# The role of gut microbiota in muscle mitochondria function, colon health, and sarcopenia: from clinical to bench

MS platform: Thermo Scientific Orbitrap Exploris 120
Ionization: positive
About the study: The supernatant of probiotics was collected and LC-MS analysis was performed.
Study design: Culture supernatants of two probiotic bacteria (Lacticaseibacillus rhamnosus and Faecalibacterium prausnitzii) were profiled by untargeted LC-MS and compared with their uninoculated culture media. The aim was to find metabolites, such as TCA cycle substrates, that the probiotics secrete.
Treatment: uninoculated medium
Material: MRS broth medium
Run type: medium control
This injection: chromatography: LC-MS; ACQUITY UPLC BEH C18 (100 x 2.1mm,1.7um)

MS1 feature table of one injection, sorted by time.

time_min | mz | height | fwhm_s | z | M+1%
2.72 | 694.9 | 1.1e6 | 4 | - | -
2.72 | 312.2 | 8.6e5 | 3 | - | -
2.72 | 557.3 | 8.5e5 | 5 | - | -
2.72 | 451.2 | 8.4e5 | 3 | - | -
2.72 | 679.4 | 7.6e5 | 8 | - | -
2.72 | 495.2 | 7.2e5 | 3 | - | -
2.72 | 845.5 | 6.7e5 | 3 | - | -
2.72 | 679.1 | 6.7e5 | 5 | - | -
2.72 | 694.1 | 6.4e5 | 5 | - | -
2.72 | 868.0 | 6.0e5 | 2 | - | -
2.72 | 846.0 | 5.6e5 | 3 | - | -
2.72 | 801.5 | 5.5e5 | 5 | 1 | 44
2.73 | 446.3 | 5.5e6 | 3 | 1 | 21
2.73 | 330.1 | 4.1e6 | 5 | 1 | 32
2.74 | 490.3 | 3.1e6 | 3 | - | -
2.75 | 352.2 | 5.1e6 | 3 | 1 | 16
2.75 | 140.1 | 3.0e6 | 5 | - | -
2.75 | 534.3 | 2.8e6 | 3 | - | -
2.75 | 491.3 | 2.2e6 | 3 | 1 | 25
2.75 | 469.3 | 1.8e6 | 3 | - | -
2.75 | 156.0 | 1.2e6 | 5 | - | -
2.75 | 708.8 | 6.8e5 | 8 | - | -
2.76 | 578.3 | 2.1e6 | 3 | 1 | 29
2.76 | 379.2 | 1.7e6 | 4 | - | -
2.76 | 273.1 | 1.5e6 | 5 | - | -
2.77 | 387.3 | 4.3e6 | 5 | 1 | 15
2.77 | 220.1 | 2.6e6 | 11 | - | -
2.77 | 504.3 | 1.7e6 | 3 | - | -
2.77 | 622.4 | 1.3e6 | 5 | 1 | 35
2.77 | 666.4 | 7.3e5 | 3 | - | -
2.77 | 209.1 | 7.0e5 | 2 | - | -
2.77 | 262.1 | 6.0e5 | 3 | - | -
2.78 | 148.1 | 2.5e6 | 3 | - | -
2.78 | 391.2 | 2.3e6 | 3 | - | -
2.78 | 252.1 | 2.2e6 | 3 | - | -
2.78 | 176.1 | 2.1e6 | 5 | - | -
2.78 | 342.1 | 9.7e5 | 3 | - | -
2.78 | 284.1 | 7.6e5 | 3 | - | -
2.78 | 129.1 | 6.5e5 | 8 | - | -
2.79 | 279.1 | 7.6e6 | 7 | 1 | 14
